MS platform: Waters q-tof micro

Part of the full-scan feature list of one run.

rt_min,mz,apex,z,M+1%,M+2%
6.25,856.622,3.3e4,1,52,22
6.25,909.640,1.6e4,1,32,7
6.25,819.124,1.4e4,-,-,-
6.26,908.635,3.2e4,-,-,-
6.27,876.718,1.4e4,-,-,-
6.29,686.585,3.9e4,-,-,-
6.30,670.611,1.6e5,1,45,12
6.30,815.701,5.8e4,1,59,19
6.30,630.619,1.1e6,1,44,10
6.30,648.630,5.8e5,1,43,10
6.30,692.666,2.0e4,1,49,16
6.30,687.590,2.0e4,-,-,-
6.31,706.683,7.5e4,1,51,14
6.32,828.651,2.6e4,1,49,-
6.35,660.571,2.0e4,1,45,-
6.35,680.668,3.3e4,1,52,13
6.36,604.604,1.5e5,1,44,10
6.36,622.615,6.9e4,1,43,10
6.36,644.597,5.8e4,1,48,13
6.37,802.634,1.7e4,1,55,16
6.41,850.653,1.3e4,-,-,-
6.41,812.698,4.8e4,1,52,15
6.41,834.679,4.7e4,1,55,16
6.41,794.687,2.1e4,1,56,13
6.46,650.644,6.8e4,1,46,12
6.46,672.626,4.3e4,1,46,13
6.46,708.698,1.6e4,1,51,-
6.46,688.600,2.0e4,1,45,-
6.48,670.611,2.0e4,1,45,-
6.48,630.619,1.6e4,1,53,-
6.48,648.629,1.3e4,1,43,-
6.51,624.629,1.3e4,1,46,13
6.52,804.685,2.1e4,1,48,12
6.52,830.701,1.9e4,1,51,19
6.52,684.627,1.2e4,1,46,14
6.53,602.552,1.3e4,1,45,12
6.56,674.586,1.7e4,1,48,15
6.57,658.612,3.6e4,1,43,12
6.57,618.620,3.5e4,1,41,11
6.57,694.682,1.3e4,1,47,14
6.58,636.630,1.8e4,1,53,10
6.58,872.711,6.1e4,1,54,18
6.59,898.726,5.1e4,1,60,18
6.62,922.728,1.4e4,1,59,-
6.64,846.696,5.0e4,1,54,17
6.69,976.775,1.4e4,1,57,22
6.71,658.651,1.7e4,1,47,-
6.71,698.644,2.1e4,1,47,14
6.75,1002.790,1.9e4,1,72,22
6.76,688.601,3.1e4,-,-,-
6.76,830.665,2.6e4,1,51,16
6.76,1028.805,1.8e4,1,69,29
6.76,632.635,3.8e5,1,45,11
6.76,650.645,2.3e5,1,44,11
6.76,672.627,1.1e5,1,46,12
6.77,708.698,6.9e4,1,49,14
6.77,689.605,1.5e4,1,42,-
6.77,694.683,1.4e4,1,59,16
6.85,720.562,6.2e4,-,-,-
6.85,698.629,1.7e6,1,43,10
6.85,739.656,5.1e4,1,53,15
6.85,725.641,1.9e4,-,-,-
6.85,698.897,1.3e4,-,-,-
6.86,703.584,1.9e5,1,42,10
6.86,467.409,1.1e5,1,32,6
6.86,726.659,1.1e5,1,47,12
6.86,721.562,2.6e4,1,31,-
6.86,719.558,1.3e5,-,-,-
6.90,652.660,3.0e4,1,47,12
6.90,674.641,1.4e4,1,51,16
6.92,882.733,1.8e4,1,61,27
6.95,926.758,3.4e4,1,61,22
6.96,686.643,1.2e4,1,44,-
7.00,874.726,6.0e4,1,54,19
7.00,900.742,5.2e4,1,56,20
7.01,1004.804,2.2e4,1,62,23
7.02,1030.821,2.2e4,1,70,27
7.05,764.676,1.6e4,1,65,-
7.06,738.660,3.0e4,1,51,19
7.06,743.616,1.4e4,1,50,14
7.06,759.589,2.0e4,1,51,25
7.11,871.639,1.5e4,1,64,33
7.11,850.709,1.4e4,1,66,26
7.13,660.666,1.5e4,1,46,13
7.13,678.676,1.2e4,1,40,12
7.14,700.657,1.4e4,1,50,15
7.21,880.719,9.2e4,1,68,23
7.21,921.747,4.8e4,1,70,31
7.21,901.649,3.4e4,1,64,26
7.21,907.731,1.9e4,-,-,-
7.22,885.675,7.5e4,1,66,23
7.22,863.692,5.0e4,1,67,23
7.22,197.082,4.3e4,1,11,2
7.22,908.746,4.1e4,1,59,20
7.24,367.337,4.6e4,1,30,-
7.28,928.774,6.2e4,1,58,18
7.28,954.789,5.8e4,1,63,22
7.28,980.806,2.2e4,1,64,-
7.28,854.680,2.6e4,1,66,25
7.29,832.698,1.7e5,1,64,21
7.29,870.654,1.5e4,1,73,35
7.29,894.620,1.3e4,1,62,62
7.29,1006.821,2.1e4,1,66,26
7.31,1032.837,1.6e4,1,69,25
7.33,902.759,3.2e4,1,58,20
7.38,792.709,1.9e4,1,59,-
7.38,787.621,1.4e4,1,52,26
7.39,771.648,1.6e4,1,49,17
7.39,766.693,3.4e4,1,55,21
7.40,740.678,1.7e4,1,48,11
7.44,575.504,2.2e4,-,-,-
7.44,942.788,1.3e4,1,61,28
7.46,920.771,2.1e4,1,70,-
7.47,894.755,2.1e4,1,68,-
7.51,946.786,1.7e4,1,75,-
7.57,982.820,3.9e4,1,66,23
7.57,956.804,4.5e4,1,61,22
7.58,896.770,2.3e4,-,-,-
7.58,846.716,1.4e4,1,67,27
7.61,1155.079,5.8e4,1,88,38
7.61,937.873,1.6e4,1,77,-
7.61,586.556,6.2e4,1,45,10
7.61,1138.052,2.8e4,1,90,37
7.61,149.133,2.1e4,1,14,-
7.61,257.227,1.7e4,1,23,-
7.61,233.227,1.6e4,1,18,-
7.61,189.164,1.6e4,1,15,-
7.61,259.243,1.5e4,1,22,-
7.61,369.352,1.3e6,1,27,4
7.61,1160.034,7.2e4,1,88,38
7.61,147.117,2.7e4,1,13,-
7.61,135.117,2.7e4,1,12,-
7.61,591.512,2.6e4,1,42,8
7.61,243.211,2.5e4,1,22,-
7.61,175.149,2.1e4,1,16,-
7.61,203.180,1.6e4,1,17,-
7.61,870.754,1.4e4,1,60,-
7.61,287.274,1.4e4,1,23,-
7.61,219.211,1.3e4,1,17,-
7.62,161.133,4.6e4,1,15,-
7.64,714.619,2.4e4,1,56,16
7.65,897.774,1.5e4,-,-,-
7.69,820.738,7.0e4,1,58,23
7.69,794.723,7.5e4,1,55,17
7.70,799.679,1.9e4,1,55,16
7.71,768.707,3.5e4,1,54,17
7.71,851.709,2.1e4,1,58,-
7.71,846.754,7.3e4,1,58,24
7.72,974.816,2.0e4,1,77,-
7.73,825.694,1.9e4,1,58,-
7.75,953.757,1.8e4,1,66,-
7.75,948.800,5.6e4,1,69,-
7.75,872.769,5.8e4,1,63,-
7.76,922.784,8.1e4,1,63,-
7.76,927.742,2.5e4,1,66,-
7.76,877.725,1.9e4,1,63,22
7.76,943.715,1.4e4,1,62,-
7.76,963.813,1.2e4,1,68,-
7.78,896.769,3.2e4,1,68,-
7.79,721.588,1.4e4,1,53,-
7.80,716.632,3.2e4,1,54,16
7.80,369.351,1.2e5,1,29,5
7.81,690.616,1.7e4,1,53,12
7.81,695.572,1.4e4,1,50,16
7.82,834.753,1.8e4,1,59,-
7.83,955.772,1.7e4,-,-,-
7.84,808.738,1.4e4,1,61,19
7.84,950.815,5.4e4,1,76,-
7.85,860.769,1.5e4,1,69,-
7.86,1010.849,5.4e4,1,69,25
7.86,984.833,8.0e4,1,66,22
7.87,924.800,1.3e5,1,68,-
7.87,929.756,3.5e4,1,67,25
7.87,945.730,2.5e4,1,69,29
7.87,965.826,1.9e4,1,71,27
7.87,977.834,1.5e4,-,-,-
7.89,939.812,2.0e4,1,71,-
7.89,898.785,1.2e5,1,64,-
7.89,903.741,3.7e4,1,61,-
7.89,919.715,2.4e4,1,65,-
7.91,913.801,1.3e4,1,65,-
7.91,877.727,1.3e4,1,64,-
7.92,1002.847,1.3e4,1,78,45
7.94,976.832,2.0e4,-,-,-
7.95,869.701,2.2e4,1,55,25
7.95,890.802,1.7e4,-,-,-
7.95,912.801,1.2e4,-,-,-
7.96,853.726,6.0e4,1,63,-
7.96,848.770,3.2e5,1,61,21
7.96,889.800,2.7e4,-,-,-
7.98,822.755,2.4e5,1,56,18
7.98,827.710,4.4e4,1,58,17
7.98,851.783,1.9e4,1,25,-
7.98,901.804,9.1e4,1,46,-
7.98,843.685,1.4e4,1,59,26
7.99,874.786,2.8e5,1,63,24
7.99,915.813,2.4e4,1,70,-
7.99,796.739,8.3e4,1,54,16
7.99,879.742,5.0e4,1,64,21
7.99,801.695,1.6e4,1,51,16
